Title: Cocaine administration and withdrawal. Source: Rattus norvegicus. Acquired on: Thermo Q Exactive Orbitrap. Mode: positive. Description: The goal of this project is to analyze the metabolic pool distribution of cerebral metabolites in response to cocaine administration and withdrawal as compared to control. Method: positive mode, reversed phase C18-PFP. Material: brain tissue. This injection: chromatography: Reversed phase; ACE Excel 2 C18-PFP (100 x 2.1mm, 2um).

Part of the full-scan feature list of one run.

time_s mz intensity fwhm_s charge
362 208.7 5.6e5 3 1
362 177.0 4.6e5 3 -
362 332.7 3.0e5 3 1
362 282.7 2.6e5 15 -
362 207.9 2.4e5 4 -
362 288.5 1.9e5 2 -
362 204.7 1.4e6 3 -
362 173.0 1.2e6 3 -
362 161.0 3.4e5 2 -
362 256.8 2.1e5 3 1
362 176.1 1.8e5 4 -
362 328.1 1.6e5 4 -
362 268.7 1.5e5 4 -
365 690.1 2.7e5 15 -
368 846.4 3.5e5 14 1
368 691.1 1.4e5 14 -
368 608.3 1.5e5 14 -
369 369.4 1.8e5 12 1
369 640.1 1.6e5 14 1
369 666.2 1.5e5 12 1
369 532.1 1.3e5 4 1
373 186.9 2.9e5 9 -
374 872.5 2.3e5 12 1
376 181.0 5.6e5 7 -
376 165.0 3.3e5 9 -
376 139.1 2.8e5 6 -
376 206.8 2.1e5 2 -
376 153.1 1.9e5 4 -
377 125.1 2.1e5 7 1
378 198.8 3.0e5 19 -
378 180.3 1.8e5 18 -
378 182.0 3.6e5 5 1
379 96.0 2.5e5 5 -
379 194.0 1.3e5 11 -
379 164.2 1.3e5 15 -
379 195.8 2.0e6 7 1
379 96.8 1.8e6 11 1
379 195.2 2.8e5 12 -
386 95.9 1.6e5 3 -
386 209.8 1.5e5 34 -
